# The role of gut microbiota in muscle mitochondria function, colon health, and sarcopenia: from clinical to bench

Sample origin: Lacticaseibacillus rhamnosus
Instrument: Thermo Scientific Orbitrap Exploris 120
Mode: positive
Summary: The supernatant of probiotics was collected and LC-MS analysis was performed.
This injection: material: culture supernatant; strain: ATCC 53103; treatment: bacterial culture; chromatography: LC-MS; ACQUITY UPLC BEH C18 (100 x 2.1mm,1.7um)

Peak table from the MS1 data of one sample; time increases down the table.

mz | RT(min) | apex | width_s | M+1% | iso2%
760.0 | 0.32 | 4.3e6 | 4 | - | -
908.6 | 0.32 | 3.9e6 | 6 | - | -
714.8 | 0.32 | 3.7e6 | 5 | - | -
772.5 | 0.32 | 3.5e6 | 5 | - | -
698.5 | 0.32 | 2.9e6 | 5 | - | -
702.0 | 0.32 | 2.6e6 | 3 | - | -
758.8 | 0.32 | 2.6e6 | 7 | - | -
540.4 | 0.32 | 2.4e6 | 3 | - | -
489.4 | 0.33 | 7.9e6 | 2 | - | -
792.5 | 0.33 | 7.9e6 | 3 | - | -
710.2 | 0.33 | 7.9e6 | 3 | - | -
1000.7 | 0.33 | 7.8e6 | 3 | - | -
1045.7 | 0.33 | 7.8e6 | 3 | - | -
572.0 | 0.33 | 7.3e6 | 3 | - | -
909.6 | 0.33 | 7.3e6 | 5 | - | -
935.7 | 0.33 | 6.9e6 | 4 | - | -
1044.7 | 0.33 | 6.6e6 | 3 | - | -
724.9 | 0.33 | 6.5e6 | 4 | - | -
979.7 | 0.33 | 6.5e6 | 4 | - | -
878.6 | 0.33 | 6.4e6 | 5 | - | -
792.0 | 0.33 | 6.2e6 | 3 | 47 | -
510.4 | 0.33 | 5.6e6 | 3 | - | -
818.6 | 0.33 | 5.5e6 | 3 | - | -
715.2 | 0.33 | 5.5e6 | 2 | - | -
769.5 | 0.33 | 5.1e6 | 3 | - | -
768.2 | 0.33 | 5.0e6 | 3 | - | -
930.6 | 0.33 | 4.8e6 | 5 | - | -
749.2 | 0.33 | 4.7e6 | 3 | - | -
952.7 | 0.33 | 4.5e6 | 5 | - | -
700.5 | 0.33 | 4.2e6 | 4 | - | -
813.0 | 0.33 | 4.2e6 | 3 | - | -
886.6 | 0.33 | 3.9e6 | 4 | - | -
782.0 | 0.33 | 3.8e6 | 4 | - | -
578.4 | 0.33 | 3.7e6 | 4 | - | -
699.9 | 0.33 | 3.4e6 | 3 | - | -
931.1 | 0.33 | 3.3e6 | 3 | - | -
744.2 | 0.33 | 3.3e6 | 3 | - | -
866.1 | 0.33 | 3.2e6 | 3 | - | -
309.3 | 0.33 | 3.1e6 | 3 | - | -
768.9 | 0.33 | 3.1e6 | 3 | - | -
